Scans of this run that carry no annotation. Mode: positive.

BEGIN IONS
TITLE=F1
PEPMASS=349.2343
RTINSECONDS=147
89.1053 26
130.0857 9
184.1356 14
185.1364 7
198.0139 6
199.9660 7
202.1652 6
206.1434 9
219.1683 92
240.1444 8
280.0480 6
287.0932 9
302.0658 6
303.1352 21
313.2127 6
331.2139 11
331.2487 6
349.2291 100
END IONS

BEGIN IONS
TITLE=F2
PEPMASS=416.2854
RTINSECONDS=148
89.0594 2
103.0415 1
133.0848 5
177.1099 3
195.1285 1
327.2012 1
371.2267 43
371.2833 2
372.2310 10
398.2365 10
399.1891 2
416.2854 100
END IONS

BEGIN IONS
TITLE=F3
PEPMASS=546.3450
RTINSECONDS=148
142.0514 7
155.0878 5
187.0836 6
228.1141 6
249.1968 6
264.1759 6
269.1798 6
286.0933 6
308.2010 7
352.2372 12
420.2870 5
447.2206 6
455.5252 7
531.1982 7
533.2812 9
539.7761 7
543.2524 6
546.3470 100
END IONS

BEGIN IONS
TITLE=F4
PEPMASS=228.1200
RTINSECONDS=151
97.1035 13
145.9246 3
183.1018 3
186.9606 13
187.0155 10
189.0628 3
193.1179 16
204.9318 10
209.9793 4
228.1188 100
END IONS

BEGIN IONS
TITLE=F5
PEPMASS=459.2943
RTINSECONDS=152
114.0935 8
117.0676 9
204.1174 16
220.1439 7
248.1471 25
314.1160 10
337.1853 9
371.2204 6
380.2241 7
412.2494 12
414.2722 8
415.2607 9
424.2561 14
442.2059 7
442.2609 100
443.2639 24
445.2702 22
456.9040 8
END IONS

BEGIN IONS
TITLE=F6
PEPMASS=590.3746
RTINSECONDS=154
211.1066 12
234.0244 12
259.1555 11
308.2014 20
319.1432 10
326.1816 9
352.2339 11
402.2318 9
430.6759 10
456.0569 10
465.1320 8
475.2842 11
507.0907 11
545.1462 11
550.2443 8
559.2312 10
588.0031 9
590.3768 100
END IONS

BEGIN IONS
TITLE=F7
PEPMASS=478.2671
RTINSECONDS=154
106.0502 6
129.0993 3
156.1160 4
182.0798 4
198.1298 4
216.1104 8
276.1278 3
287.1528 3
289.9390 3
317.0719 4
393.1160 3
398.1481 4
431.2380 5
432.2142 4
434.1178 4
443.1010 3
460.1288 4
478.2623 100
END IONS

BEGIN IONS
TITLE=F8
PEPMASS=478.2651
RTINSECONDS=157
155.0498 7
166.0657 11
173.0449 11
187.1393 12
228.1125 5
272.1716 13
282.0342 8
291.1631 4
299.9911 2
306.0019 12
329.1260 7
424.9791 9
430.2421 8
469.1823 9
475.3380 8
476.2908 20
478.2607 100
END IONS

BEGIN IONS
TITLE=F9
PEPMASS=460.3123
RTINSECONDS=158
86.0921 7
103.0392 20
133.0853 14
258.1481 7
302.1498 8
305.0859 6
308.2051 6
320.8075 8
332.2091 7
415.2550 27
421.2740 6
440.0405 6
442.2663 16
443.2132 7
443.2763 13
451.2381 9
457.7677 8
460.3112 100
END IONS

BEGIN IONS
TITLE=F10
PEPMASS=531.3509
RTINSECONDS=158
140.0716 6
187.1582 5
189.1137 9
207.1233 6
235.1343 6
248.1476 9
249.1493 8
258.8670 5
292.1770 21
336.2001 18
363.0989 7
366.2090 11
380.2286 9
411.2357 6
458.2790 9
486.2882 100
487.2931 19
516.3115 14
END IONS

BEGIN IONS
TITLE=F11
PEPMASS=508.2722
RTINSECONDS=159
133.0858 10
158.0954 11
177.1111 16
178.1172 11
182.0775 11
190.1373 10
206.1221 12
226.1163 10
261.0707 9
303.1718 10
372.1429 14
379.2481 10
391.2034 9
410.2373 9
489.2849 30
505.3354 48
506.3288 24
508.2738 100
END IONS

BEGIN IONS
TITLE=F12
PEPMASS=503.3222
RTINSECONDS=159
131.0927 20
133.0706 23
174.1143 31
175.0986 25
177.1115 43
218.1359 19
248.1442 30
257.1401 21
262.1590 22
441.4813 21
455.4973 24
456.2788 24
459.2787 100
473.2825 20
486.2802 35
487.2338 23
487.2846 26
500.3044 31
END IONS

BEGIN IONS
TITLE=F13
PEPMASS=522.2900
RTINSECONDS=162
115.0870 5
147.0520 5
167.0836 8
186.0793 5
217.0925 5
227.1490 6
228.1147 5
242.1037 8
261.1350 5
267.9098 5
284.1607 5
306.1972 5
315.1364 5
323.1351 5
396.2331 6
483.5683 5
509.0067 7
522.2874 100
END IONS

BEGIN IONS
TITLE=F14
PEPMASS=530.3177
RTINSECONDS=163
121.0817 10
160.1048 26
204.1208 15
220.1570 14
235.1125 12
244.1237 12
248.1486 50
250.1652 12
292.1747 59
336.1966 24
337.2101 11
380.2223 25
468.2895 16
486.2885 42
502.3234 18
506.7671 12
527.2067 10
530.3177 100
END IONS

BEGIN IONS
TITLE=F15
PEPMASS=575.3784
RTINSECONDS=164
110.0726 8
190.1171 10
199.1102 7
204.1220 15
248.1456 35
260.1147 7
292.1738 29
293.1778 7
336.1991 27
337.2155 11
380.2184 17
381.2177 11
502.3220 10
530.3157 100
531.3146 19
560.3226 20
572.2582 6
573.7689 9
END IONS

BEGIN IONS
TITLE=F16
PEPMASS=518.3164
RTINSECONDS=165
86.0580 11
102.0601 11
133.0850 44
136.0732 13
177.1140 11
226.1292 11
251.1534 15
262.1697 11
320.9717 14
439.1328 11
473.2447 14
475.7419 14
499.2793 13
500.2997 16
503.3073 100
504.2541 14
504.2992 40
518.3149 81
END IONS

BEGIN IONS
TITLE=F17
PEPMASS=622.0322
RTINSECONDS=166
177.1095 4
228.9122 4
336.1963 7
337.2043 3
393.9673 4
424.2568 4
457.9863 3
475.9899 4
477.9950 6
524.3013 4
540.0058 6
558.0091 3
574.3381 15
575.3329 4
576.3408 3
577.3344 6
604.3561 4
622.0276 100
END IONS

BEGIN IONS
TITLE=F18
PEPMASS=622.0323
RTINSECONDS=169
101.0610 4
133.0842 8
177.1086 4
228.9093 3
239.1511 4
270.0009 4
287.9375 4
309.9430 4
393.9694 6
415.9724 4
455.9830 5
540.0023 6
558.0046 3
574.3408 11
575.3401 3
604.3558 4
605.3498 3
622.0278 100
END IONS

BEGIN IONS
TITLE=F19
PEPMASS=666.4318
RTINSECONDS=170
89.0599 11
177.1189 16
221.1408 5
233.1335 6
267.9568 5
408.2058 6
419.2844 5
519.7776 5
539.9913 9
585.2646 6
621.3541 25
622.0278 61
622.3727 7
623.0191 5
624.0223 10
663.7481 9
664.7114 6
666.4262 100
END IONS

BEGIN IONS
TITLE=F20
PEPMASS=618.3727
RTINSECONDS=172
107.0508 13
110.0695 14
220.1565 12
248.1481 16
292.1703 43
308.2038 21
318.1865 13
336.2016 40
351.2262 12
380.2254 45
381.2306 14
393.9677 32
415.9712 13
424.2641 48
475.9835 21
477.9954 15
540.0016 34
618.3731 100
END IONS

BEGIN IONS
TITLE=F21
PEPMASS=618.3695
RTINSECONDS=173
167.9370 39
204.1151 36
232.1205 45
290.9239 53
292.1805 81
311.1284 37
336.1980 37
340.1344 38
380.2328 100
393.9699 38
424.2527 43
539.9934 79
546.3475 41
556.3326 42
577.9111 51
601.5432 42
605.0762 41
615.8642 36
END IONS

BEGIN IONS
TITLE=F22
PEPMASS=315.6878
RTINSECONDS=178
129.0591 42
133.0867 100
134.0860 29
144.0733 47
169.0150 28
173.0926 32
186.9504 31
189.0249 43
259.0813 27
265.1562 33
273.1188 31
278.1710 41
280.2368 25
281.1310 26
293.1422 52
299.2547 57
307.1731 25
309.7838 52
END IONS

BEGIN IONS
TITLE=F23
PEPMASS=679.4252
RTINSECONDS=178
217.1094 13
248.1396 16
308.1095 13
313.9496 13
338.2070 16
357.2207 14
380.2299 31
381.2238 14
417.9044 14
425.2503 15
468.2811 23
468.3160 17
469.2803 20
613.3499 14
635.4026 20
662.3975 100
663.4063 48
677.3884 16
END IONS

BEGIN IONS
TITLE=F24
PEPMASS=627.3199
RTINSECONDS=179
103.0737 4
188.1236 3
213.1337 4
247.0952 5
294.0442 5
338.9282 4
343.0189 4
376.8778 4
476.1984 5
538.3605 3
540.3212 4
557.0059 3
569.3162 25
570.3128 7
624.0204 6
624.3126 4
624.3891 9
627.3195 100
END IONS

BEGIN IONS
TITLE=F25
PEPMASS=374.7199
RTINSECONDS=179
89.0607 25
151.0895 39
191.1308 37
233.1133 35
241.0798 27
261.1224 29
305.1580 41
307.1862 25
308.3526 23
311.1818 48
328.9589 26
336.1966 37
349.1877 33
350.7080 28
364.7098 100
365.2030 29
365.7018 43
366.2151 78
END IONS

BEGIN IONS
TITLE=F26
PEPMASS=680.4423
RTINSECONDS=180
89.0520 3
133.0859 11
135.0902 2
161.1176 2
175.0986 2
177.1124 9
219.1341 2
240.1447 2
248.1459 3
263.1562 3
300.1880 3
312.9737 2
371.2179 2
385.8202 2
597.2357 2
635.3901 12
636.3938 3
680.4420 100
END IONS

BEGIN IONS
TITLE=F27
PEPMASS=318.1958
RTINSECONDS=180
89.0602 92
117.0866 19
133.0867 100
134.0935 10
141.9468 11
149.0202 11
155.0986 19
177.1119 51
186.1133 9
188.1313 27
189.1281 15
193.0475 13
195.1174 9
221.1326 22
241.2431 11
243.1510 17
265.1637 11
318.1972 13
END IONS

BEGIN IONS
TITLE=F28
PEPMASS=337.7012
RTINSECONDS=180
89.0576 100
117.0862 19
133.0860 81
134.0869 33
144.0783 23
166.0863 19
177.1104 30
188.1060 21
210.1252 41
221.1414 18
265.1738 20
306.1902 18
318.1932 30
318.6978 32
319.1934 19
329.1780 23
329.1947 31
330.1835 25
END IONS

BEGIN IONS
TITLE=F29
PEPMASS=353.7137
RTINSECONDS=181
116.0732 50
130.0467 53
130.0856 62
133.0870 61
134.0915 63
156.0093 74
186.1186 56
190.0381 50
213.1323 69
217.0784 75
219.1371 61
239.1529 60
248.1439 61
292.1820 63
301.1820 64
306.1959 52
335.1844 54
336.2032 100
END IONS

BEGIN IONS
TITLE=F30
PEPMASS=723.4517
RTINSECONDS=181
204.1206 14
213.0870 8
292.1708 21
308.2004 9
336.1944 27
337.1984 11
380.2237 17
425.2522 18
438.2640 17
468.2832 34
512.2947 15
543.7764 9
676.4104 10
678.4137 11
706.4171 100
706.5069 9
707.4265 24
708.4369 12
END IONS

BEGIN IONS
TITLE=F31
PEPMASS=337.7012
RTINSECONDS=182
89.0580 74
90.0642 24
133.0854 100
177.1091 36
202.1062 15
210.1183 21
211.1216 28
213.9867 15
249.1192 27
254.8599 21
278.9437 19
287.1492 16
291.1350 18
297.2501 15
300.8741 15
315.1557 23
319.1914 21
329.1882 73
END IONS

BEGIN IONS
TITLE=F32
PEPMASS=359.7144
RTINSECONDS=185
89.0597 100
90.0626 23
130.0830 25
133.0838 78
134.0876 16
175.0970 15
177.1106 21
210.1187 30
221.1373 19
232.1286 27
254.1467 33
276.1312 21
298.1656 16
337.1628 25
340.7095 29
351.1989 86
351.6957 37
358.1742 15
END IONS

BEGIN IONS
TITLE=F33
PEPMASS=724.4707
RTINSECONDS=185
133.0876 7
169.1013 4
177.1115 11
183.1445 3
221.1407 3
227.0835 3
263.1429 3
329.0994 4
460.9770 3
528.6956 4
547.2717 3
567.1973 3
571.9731 4
657.9896 5
679.4183 10
718.3355 4
722.3961 3
724.4709 100
END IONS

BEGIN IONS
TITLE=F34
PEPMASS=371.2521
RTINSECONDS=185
89.0582 100
133.0809 49
175.0944 32
183.0821 38
221.1378 45
223.1524 36
228.1259 14
259.0548 44
265.1640 37
267.1481 39
271.2332 47
301.0738 34
310.0452 31
327.1624 31
337.1935 35
353.2069 30
354.2382 56
END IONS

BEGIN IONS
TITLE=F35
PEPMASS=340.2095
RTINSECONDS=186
89.0597 100
103.0421 25
133.0867 74
134.0868 30
177.0730 29
177.1111 56
195.1161 15
201.1131 19
205.1410 19
210.0566 6
211.0629 19
228.1160 15
248.8015 21
265.1542 20
279.0974 24
283.1866 14
289.1618 18
319.2204 25
END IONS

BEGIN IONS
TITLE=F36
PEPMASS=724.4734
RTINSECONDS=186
114.9976 20
115.0881 19
454.2392 21
460.2676 20
499.3015 25
525.7436 20
545.0865 25
581.7692 20
631.7668 23
632.2824 22
633.8538 22
679.4039 33
708.3367 19
712.3278 20
720.0421 23
720.9695 26
721.6351 20
724.4713 100
END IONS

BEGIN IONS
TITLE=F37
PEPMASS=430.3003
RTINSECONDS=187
133.0850 52
156.0774 15
159.1193 14
175.1412 15
190.1066 17
212.1441 16
216.9036 18
228.1203 99
249.1756 16
294.1931 22
359.9162 16
380.2277 25
401.1952 18
408.7244 14
413.2686 100
414.2814 21
428.2715 15
430.2982 42
END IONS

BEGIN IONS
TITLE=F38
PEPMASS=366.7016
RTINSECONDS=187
95.0925 20
129.0554 16
133.0684 12
133.0875 9
195.1044 12
215.0844 11
239.1188 13
252.1830 23
265.1325 14
275.0418 13
288.2592 15
313.1815 16
325.0252 11
331.2944 12
347.1443 15
355.6982 21
361.0005 16
365.1232 100
END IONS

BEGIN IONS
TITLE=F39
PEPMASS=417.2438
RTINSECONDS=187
133.0838 17
212.1454 13
228.1215 100
229.1290 10
237.1158 10
243.1559 13
264.1710 10
268.0670 10
268.1492 10
305.1554 9
353.1549 9
393.6775 9
397.2373 13
397.7439 13
398.7697 11
408.7259 16
409.2328 14
415.2261 17
END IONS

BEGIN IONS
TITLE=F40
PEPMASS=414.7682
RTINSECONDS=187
104.0395 19
117.0572 20
133.0878 31
142.0886 33
156.0986 24
227.0585 22
228.1192 100
229.1201 24
233.0661 16
336.2029 28
349.1632 30
359.1833 25
381.1934 40
392.6804 18
396.2515 17
397.7366 38
399.1564 20
406.2509 18
END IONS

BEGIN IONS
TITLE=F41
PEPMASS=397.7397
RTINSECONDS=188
89.0593 27
211.0941 100
239.1444 35
248.1355 44
250.1658 24
265.1073 23
278.1616 24
285.1770 27
300.6789 32
323.2192 23
335.2236 26
336.1938 44
361.1527 44
380.2276 47
383.2262 36
391.1965 28
393.0566 36
396.1971 37
END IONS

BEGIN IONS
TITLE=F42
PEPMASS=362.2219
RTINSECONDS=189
89.0596 67
90.0621 7
102.0665 5
119.0968 7
124.0807 7
133.0862 100
142.0933 7
155.0980 17
177.1123 44
193.0551 15
217.0984 5
221.1418 14
223.1348 5
243.1516 6
265.1618 7
309.1883 5
333.1934 6
362.2166 9
END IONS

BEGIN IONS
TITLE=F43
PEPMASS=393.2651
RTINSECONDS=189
133.0856 54
159.0918 46
172.0787 100
175.0845 84
187.0764 58
187.1785 54
193.0897 49
221.1405 84
261.8097 20
312.9923 46
331.1725 68
332.8549 46
355.9729 19
356.2214 67
374.2759 42
375.2198 39
377.2526 23
391.1733 46
END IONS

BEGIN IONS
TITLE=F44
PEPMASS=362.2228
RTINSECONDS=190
87.0472 28
89.0622 100
127.9976 24
177.1010 41
178.1161 19
195.1162 23
199.1229 41
206.1358 42
217.9047 14
221.1335 41
242.1255 24
256.1054 9
266.8907 34
294.0686 27
303.9783 31
327.1994 22
347.1818 26
349.1825 36
END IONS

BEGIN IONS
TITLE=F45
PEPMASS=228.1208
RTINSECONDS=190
109.1004 9
135.9520 11
186.9510 8
228.1235 100
END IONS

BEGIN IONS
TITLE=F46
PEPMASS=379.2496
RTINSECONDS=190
80.9542 38
89.0628 90
103.0380 27
103.0594 36
114.0878 33
133.0854 100
177.1109 25
195.1292 30
199.1096 23
207.1232 36
207.9454 23
212.0151 29
256.1636 27
267.2014 32
280.1030 25
342.2155 23
343.1255 33
362.7370 29
END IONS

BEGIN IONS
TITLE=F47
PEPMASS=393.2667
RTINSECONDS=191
87.0424 17
89.0616 50
90.0621 20
90.0773 16
124.0750 18
133.0856 62
150.0205 19
166.0876 17
175.1043 17
177.1109 100
199.1143 22
221.1380 46
243.1460 18
253.1434 20
265.1659 26
384.2399 34
391.1458 18
391.1844 39
END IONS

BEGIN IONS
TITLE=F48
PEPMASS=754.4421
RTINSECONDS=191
89.0697 15
131.0900 16
177.1112 20
287.1760 17
314.1500 13
328.1236 13
352.1984 28
371.2050 14
373.9915 13
381.2399 12
385.6538 14
543.9379 12
559.2357 12
588.3790 16
667.4833 19
672.3248 14
712.3379 14
754.4410 100
END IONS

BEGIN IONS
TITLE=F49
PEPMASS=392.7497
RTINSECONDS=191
89.0608 75
130.0838 6
131.0717 8
133.0866 100
146.0930 6
155.1000 10
177.1112 48
195.1231 9
199.1234 18
210.1202 7
221.1385 27
265.1679 11
309.1908 8
375.2058 6
384.2350 51
384.7383 21
385.2480 8
392.7506 9
END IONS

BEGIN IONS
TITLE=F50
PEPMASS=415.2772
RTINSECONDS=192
89.0634 47
133.0886 100
153.0875 48
177.1158 72
202.0409 29
221.1412 32
253.1271 31
254.1201 62
309.2014 33
317.0167 36
318.1912 34
337.1153 34
371.1551 34
372.2462 32
385.9261 33
397.2416 38
413.2545 58
415.2782 48
END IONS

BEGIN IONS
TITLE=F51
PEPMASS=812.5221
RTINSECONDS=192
131.0774 9
133.0867 20
207.1318 10
273.1586 9
277.1193 10
287.1282 9
311.1185 10
343.1168 11
442.2042 9
445.1727 9
464.1947 9
524.2645 9
544.2903 10
729.9558 9
754.4317 9
767.4733 11
770.1409 11
812.5223 100
END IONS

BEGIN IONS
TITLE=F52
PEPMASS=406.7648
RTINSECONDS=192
89.0564 27
133.0838 35
177.1093 33
220.1504 16
286.0847 21
307.1466 12
307.6784 15
322.0527 12
345.1888 23
352.2005 15
372.2405 13
382.9217 14
395.7251 28
396.2174 19
396.7407 24
397.2424 22
405.1935 20
405.2467 100
END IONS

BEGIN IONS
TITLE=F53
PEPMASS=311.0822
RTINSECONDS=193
113.1340 6
123.0760 5
157.0466 4
182.9524 5
201.1281 7
204.0048 3
204.1079 8
211.2474 4
218.0212 16
235.8825 3
271.8389 4
273.1068 6
283.1425 3
291.1296 5
293.1329 6
293.2408 7
308.9089 4
311.0814 100
END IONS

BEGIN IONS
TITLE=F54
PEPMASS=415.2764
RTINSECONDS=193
125.1337 27
133.0847 100
134.0892 54
178.1282 31
191.0934 26
221.1384 26
228.1283 26
235.1254 30
251.1405 27
271.0383 27
287.1332 34
335.0406 34
361.0408 31
369.2646 37
395.2277 26
408.9891 28
413.2076 86
413.7216 28
END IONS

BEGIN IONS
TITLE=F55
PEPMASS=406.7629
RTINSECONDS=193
89.0605 22
103.0455 10
103.0757 10
104.0445 13
133.0862 31
152.1280 11
167.0561 10
175.1015 10
177.1156 19
193.0542 27
218.0795 11
237.0776 12
243.1500 10
265.1640 9
367.2065 14
391.2187 18
404.2603 11
405.2481 100
END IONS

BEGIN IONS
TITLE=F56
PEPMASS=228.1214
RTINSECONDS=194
135.0140 13
172.9632 10
184.1703 10
187.0071 7
208.8176 6
211.1476 7
228.1192 100
END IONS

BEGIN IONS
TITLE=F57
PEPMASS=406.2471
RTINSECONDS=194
89.0597 57
103.0390 8
103.0759 9
124.0805 13
133.0849 100
134.0858 10
155.1022 7
177.1120 64
193.0479 83
194.0472 13
221.1369 19
237.0723 10
265.1681 7
287.6814 6
318.1984 8
387.1627 11
399.7380 7
406.2504 14
END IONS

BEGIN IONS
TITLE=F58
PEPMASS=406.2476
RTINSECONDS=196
89.0599 40
90.0627 9
130.0849 7
133.0857 100
146.0930 8
155.0954 6
177.1105 14
181.1229 6
193.0489 19
195.1195 7
237.0769 16
243.1494 8
257.1222 6
265.1584 6
308.0454 6
357.9911 7
387.1617 7
406.2487 20
END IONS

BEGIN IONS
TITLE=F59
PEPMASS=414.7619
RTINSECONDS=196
87.0460 17
89.0618 57
131.0580 15
133.0855 100
134.0976 16
177.1116 60
195.1117 17
199.1246 21
221.1376 19
231.0641 16
232.1311 16
254.1390 19
265.1695 29
284.1186 15
397.2443 37
406.2518 21
412.7172 15
414.7586 33
END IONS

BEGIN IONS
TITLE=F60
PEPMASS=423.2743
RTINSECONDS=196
89.0627 68
90.0626 23
124.0836 35
133.0854 100
177.1126 67
197.1322 23
232.1289 32
252.1617 36
318.7023 26
336.2166 27
383.1699 22
391.2023 26
406.2583 74
406.7504 35
413.2343 23
414.7559 60
417.2310 54
417.7318 25
END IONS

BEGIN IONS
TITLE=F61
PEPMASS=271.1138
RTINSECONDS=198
168.1419 13
202.8972 8
211.1995 9
213.1054 9
225.1053 14
229.0366 10
229.0771 9
237.1190 6
237.1540 7
238.8970 8
251.8162 3
253.1786 8
261.9301 8
269.1338 8
269.1884 8
271.1137 100
END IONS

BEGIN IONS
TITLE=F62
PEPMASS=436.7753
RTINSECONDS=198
80.0540 9
89.0606 63
133.0853 100
134.0891 10
152.0961 10
155.1013 10
177.1105 46
178.1215 9
199.1263 14
207.1197 10
221.1374 20
243.1448 8
265.1600 13
287.1729 8
309.1887 17
353.2181 15
397.2405 10
428.2634 21
END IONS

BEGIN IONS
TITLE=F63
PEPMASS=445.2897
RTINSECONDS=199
89.0589 60
89.0937 22
102.0656 29
133.0873 61
161.1141 33
177.1138 87
209.1726 30
221.1337 24
233.0764 31
298.1709 23
311.2052 38
427.2894 100
428.2558 53
428.2989 31
428.7623 22
436.7797 27
437.2687 34
439.2600 70
END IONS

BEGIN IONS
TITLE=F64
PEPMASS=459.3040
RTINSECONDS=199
89.0591 100
90.0652 49
129.0570 48
134.1004 42
221.1358 28
283.1526 33
295.1920 30
301.1966 47
351.0206 40
367.9928 38
392.1799 45
399.1103 25
417.9746 42
441.2795 30
457.1830 33
457.2389 63
457.7363 36
459.3088 48
END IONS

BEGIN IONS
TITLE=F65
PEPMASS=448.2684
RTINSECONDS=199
89.0591 37
133.0876 28
177.1133 12
193.0482 100
194.0527 26
228.1144 12
237.0769 22
258.1592 15
259.0618 14
261.1249 21
285.1448 13
319.8685 14
413.1758 12
429.2615 20
431.1914 68
437.2768 12
439.2525 57
439.7545 15
END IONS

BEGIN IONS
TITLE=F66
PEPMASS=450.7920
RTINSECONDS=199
89.0591 11
90.0639 6
103.0399 6
124.0768 6
133.0851 8
150.0275 6
177.1175 5
193.0494 56
194.0523 7
221.1377 10
237.0732 15
238.0780 10
371.8477 5
431.1919 26
435.7576 6
443.7655 10
444.2877 14
449.2705 100
END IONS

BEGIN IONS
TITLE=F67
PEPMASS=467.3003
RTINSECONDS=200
89.0613 26
131.0703 7
133.0861 100
177.1125 40
221.1385 26
230.1463 7
240.1194 7
397.2307 9
407.4745 7
417.3436 7
447.7529 8
450.2776 23
450.7795 23
458.7865 25
459.2888 31
459.7924 7
461.2679 16
467.2978 11
END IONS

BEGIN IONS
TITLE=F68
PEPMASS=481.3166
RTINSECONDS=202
87.0418 21
89.0597 20
133.0853 100
177.1140 17
203.0840 25
221.1397 26
228.1227 18
300.7487 19
301.1270 17
318.8870 18
354.2249 17
428.2493 22
441.2809 21
444.8941 21
446.2151 17
472.8058 36
474.7329 22
479.7521 30
END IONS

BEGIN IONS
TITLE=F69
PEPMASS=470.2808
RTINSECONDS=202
89.0585 71
90.0656 19
133.0829 54
177.1133 100
188.1026 21
191.1242 24
221.1375 40
282.1069 17
283.1835 24
295.6880 26
309.1834 34
450.7748 19
459.2856 33
461.2657 28
461.7550 19
462.7851 18
467.2957 16
470.2753 30
END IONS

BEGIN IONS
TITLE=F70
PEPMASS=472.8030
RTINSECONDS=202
89.0604 45
103.0407 21
121.0921 15
133.0868 100
166.0855 14
177.1081 38
177.1403 14
191.0928 14
199.1226 14
205.1467 15
261.1267 16
267.1611 17
283.1517 17
309.1923 22
327.1989 16
462.2595 18
463.2585 20
465.7798 38
END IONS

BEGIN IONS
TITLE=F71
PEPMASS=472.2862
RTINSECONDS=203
80.0554 6
89.0594 48
133.0852 100
147.1046 7
177.1105 36
178.1113 10
199.1255 8
221.1339 7
243.1460 9
263.1482 7
265.1643 13
287.1770 6
295.6958 6
309.1889 12
311.2119 9
328.1502 6
464.8293 6
469.7716 6
END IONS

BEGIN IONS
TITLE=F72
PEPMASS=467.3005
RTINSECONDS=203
89.0618 27
90.0627 22
133.0877 100
137.0972 20
144.9586 20
229.1216 19
259.0757 20
309.1639 27
316.9898 23
340.9921 25
379.2332 19
395.2351 40
411.6943 28
421.2475 21
433.2166 25
456.2129 20
459.3038 20
465.7725 20
END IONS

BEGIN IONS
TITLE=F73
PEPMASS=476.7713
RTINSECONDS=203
89.0534 24
103.0370 22
116.0568 24
170.0284 32
193.0510 100
210.1087 20
221.1333 16
271.1014 16
295.1695 94
304.0460 16
345.1534 25
361.1772 14
372.2388 20
405.2002 21
413.0017 15
437.1051 14
455.0008 17
467.2339 18
END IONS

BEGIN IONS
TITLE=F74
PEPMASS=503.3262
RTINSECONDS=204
89.0564 100
95.0876 43
117.1151 41
120.0653 34
133.0889 67
177.1064 38
204.1318 53
219.1238 42
237.0774 42
243.1507 37
293.0638 57
338.0500 37
371.2535 35
400.7398 47
465.1833 35
495.3089 41
500.1480 35
501.2566 58
END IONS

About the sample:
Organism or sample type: Homo sapiens
Acquired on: maXis
Preparation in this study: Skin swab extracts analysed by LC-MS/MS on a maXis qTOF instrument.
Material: skin swab extract
Data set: skin swabs
